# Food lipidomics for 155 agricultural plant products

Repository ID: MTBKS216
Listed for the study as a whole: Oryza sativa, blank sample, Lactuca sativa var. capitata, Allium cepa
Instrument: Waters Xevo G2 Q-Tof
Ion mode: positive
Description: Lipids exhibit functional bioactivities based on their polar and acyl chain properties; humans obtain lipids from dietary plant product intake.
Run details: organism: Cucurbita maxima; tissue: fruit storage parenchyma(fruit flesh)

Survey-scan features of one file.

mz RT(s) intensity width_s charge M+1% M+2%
149.933 3 8.8e2 5 - - -
188.959 3 8.2e2 10 - - -
146.986 5 5.6e2 2 - - -
149.929 5 7.3e2 2 - - -
129.103 6 3.6e2 2 - - -
149.937 7 6.3e2 2 - - -
216.031 7 3.1e2 1 - - -
190.958 7 8.2e2 3 - - -
391.280 8 3.6e2 3 - - -
146.981 9 6.7e2 4 - - -
118.088 9 3.0e2 2 - - -
149.930 9 9.7e2 5 - - -
190.955 9 6.2e2 2 - - -
197.004 10 1.0e3 3 1 7 -
155.975 10 5.0e2 7 - - -
146.978 10 7.1e2 2 - - -
146.982 11 7.1e2 3 - - -
147.934 11 6.4e2 2 - - -
197.000 12 9.8e2 3 - - -
170.131 12 4.8e2 4 - - -
118.089 12 3.2e2 2 - - -
170.135 13 3.9e2 5 - - -
155.970 13 4.3e2 10 - - -
367.106 13 1.0e3 7 - - -
325.117 14 6.8e2 7 - - -
326.116 14 3.9e2 3 - - -
205.106 15 1.0e3 7 - - -
465.160 15 4.3e2 6 - - -
239.149 15 3.9e2 6 - - -
195.118 15 2.7e2 8 - - -
205.087 15 2.3e2 7 - - -
157.083 17 6.9e2 7 - - -
307.080 17 6.1e2 6 - - -
439.157 17 5.8e2 6 - - -
337.090 17 5.5e2 5 - - -
233.070 17 5.0e2 7 - - -
143.036 17 3.8e2 5 - - -
188.953 17 3.6e2 7 - - -
117.091 17 3.5e2 7 - - -
175.062 17 3.3e2 6 - - -
115.040 17 3.1e2 6 - - -
130.054 17 3.1e2 7 - - -
327.086 17 2.8e2 7 - - -
411.202 18 6.0e2 5 - - -
135.103 18 5.2e2 6 - - -
197.117 18 5.0e2 8 - - -
207.052 18 4.1e2 6 - - -
188.070 18 3.6e2 6 - - -
189.127 18 3.3e2 5 - - -
461.180 18 2.8e2 4 - - -
305.109 18 2.6e2 7 - - -
332.140 20 6.1e2 5 - - -
171.154 20 3.7e2 6 - - -
349.197 20 3.3e2 6 - - -
155.105 20 7.9e2 3 - - -
173.121 20 6.4e2 2 - - -
130.049 20 4.4e2 8 - - -
183.102 20 4.2e2 7 - - -
235.152 20 3.8e2 1 - - -
247.138 20 3.6e2 4 - - -
182.190 20 2.7e2 1 - - -
171.147 21 4.0e2 4 - - -
165.108 21 5.1e2 2 - - -
227.164 21 4.5e2 7 - - -
188.961 21 4.4e2 2 - - -
107.073 21 2.6e2 2 - - -
231.171 21 3.0e2 4 - - -
205.123 22 2.9e2 3 - - -
149.929 22 8.3e2 2 - - -
163.135 22 3.9e2 3 - - -
167.110 22 3.0e2 2 - - -
225.142 22 5.3e2 4 - - -
226.173 22 2.6e2 1 - - -
391.277 22 4.6e2 2 - - -
155.110 23 3.1e2 2 - - -
239.162 23 2.4e2 1 - - -
226.184 23 3.7e2 3 - - -
203.057 23 2.8e2 2 - - -
207.162 23 3.1e2 2 - - -
190.957 24 7.4e2 3 - - -
258.109 24 4.8e2 2 - - -
169.089 24 3.4e2 2 - - -
149.929 24 5.9e2 3 - - -
181.125 25 2.9e2 2 - - -
149.025 25 3.6e2 2 - - -
170.134 26 3.2e2 2 - - -
155.972 26 4.2e2 2 - - -
151.099 26 2.4e2 2 - - -
228.187 27 3.8e2 2 - - -
177.058 27 2.7e2 4 - - -
237.111 27 2.5e2 2 - - -
155.975 27 6.7e2 10 - - -
149.932 28 1.0e3 4 - - -
103.955 28 3.8e2 2 - - -
147.933 28 9.5e2 19 - - -
268.193 28 5.8e2 3 - - -
171.147 28 5.6e2 2 - - -
118.084 28 3.5e2 3 - - -
226.181 28 2.5e2 4 - - -
155.105 28 2.5e2 2 - - -
228.198 29 5.7e2 2 - - -
177.057 30 4.5e2 2 - - -
141.960 30 4.3e2 1 - - -
182.979 30 3.5e2 2 - - -
255.157 30 3.0e2 2 - - -
129.101 30 2.8e2 1 - - -
141.092 30 2.8e2 3 - - -
249.203 31 7.0e2 1 - - -
211.166 31 3.4e2 2 - - -
255.170 31 2.4e2 3 - - -
182.984 32 7.2e2 2 - - -
268.189 32 5.0e2 5 - - -
269.204 32 8.0e2 1 - - -
267.193 32 3.3e2 3 - - -
139.043 32 2.5e2 2 - - -
270.204 32 3.6e2 4 - - -
146.982 33 7.5e2 8 - - -
255.158 34 3.7e2 3 - - -
171.149 34 4.5e2 5 - - -
199.168 34 3.8e2 3 - - -
182.987 35 8.1e2 10 - - -
170.132 35 7.1e2 2 - - -
190.962 36 5.6e2 2 - - -
149.924 36 5.2e2 2 - - -
139.050 36 3.2e2 1 - - -
170.129 37 4.4e2 3 - - -
188.960 37 7.9e2 4 - - -
182.990 37 4.4e2 2 - - -
190.959 38 8.3e2 3 - - -
118.085 38 3.1e2 3 - - -
146.979 39 1.0e3 3 - - -
170.134 39 4.7e2 4 - - -
268.195 40 6.6e2 3 - - -
182.986 40 7.6e2 5 - - -
171.149 40 4.4e2 7 - - -
234.053 40 3.1e2 2 - - -
149.938 41 5.7e2 2 - - -
241.206 41 3.8e2 2 - - -
149.026 41 3.0e2 2 - - -
267.186 41 1.0e3 3 - - -
288.291 42 8.5e2 4 - - -
190.956 42 4.8e2 2 - - -
233.151 43 4.3e2 2 - - -
190.959 45 9.0e2 5 - - -
227.066 45 2.8e2 2 - - -
270.198 45 4.4e2 3 - - -
244.266 45 3.8e2 3 - - -
170.120 45 2.7e2 1 - - -
149.026 46 3.1e2 3 - - -
155.108 47 2.7e2 2 - - -
197.005 47 5.9e2 2 - - -
155.975 48 9.4e2 2 - - -
182.986 48 5.4e2 2 - - -
211.130 48 3.6e2 1 - - -
190.957 49 8.2e2 2 - - -
171.146 49 4.5e2 2 - - -
149.022 49 4.0e2 2 - - -
227.070 49 2.4e2 1 - - -
170.130 50 7.0e2 4 - - -
270.203 51 3.1e2 2 - - -
190.956 51 9.1e2 1 - - -
153.131 51 4.1e2 3 - - -
146.984 51 6.0e2 2 - - -
293.214 52 6.3e2 3 - - -
324.226 52 3.0e2 3 - - -
688.495 52 3.1e2 3 - - -
171.149 52 3.2e2 3 - - -
324.244 53 5.0e2 2 - - -
149.026 53 2.5e2 2 - - -
103.954 53 3.9e2 2 - - -
188.959 53 1.0e3 12 - - -
135.121 53 4.8e2 1 - - -
155.973 53 4.2e2 2 - - -
289.293 54 2.5e2 2 - - -
230.247 54 2.6e2 3 - - -
209.191 54 3.5e2 2 - - -
182.984 55 5.9e2 4 - - -
293.211 55 6.1e2 6 - - -
304.280 55 2.9e2 2 - - -
103.956 55 4.6e2 2 - - -
205.066 55 2.4e2 2 - - -
149.021 55 2.5e2 2 - - -
220.169 56 4.3e2 2 - - -
288.295 56 2.4e2 2 - - -
147.931 56 7.8e2 2 - - -
293.215 56 4.5e2 1 - - -
146.974 57 7.1e2 2 - - -
155.972 57 4.1e2 2 - - -
294.210 57 9.3e2 2 - - -
190.962 57 5.1e2 2 - - -
304.285 58 2.9e2 3 - - -
170.130 58 6.3e2 4 - - -
203.106 58 2.9e2 1 - - -
182.989 58 5.5e2 2 - - -
171.153 59 4.6e2 2 - - -
222.120 59 3.4e2 2 - - -
304.309 59 3.4e2 2 - - -
294.205 59 9.0e2 4 - - -
155.976 59 4.4e2 4 - - -
203.108 59 2.5e2 3 - - -
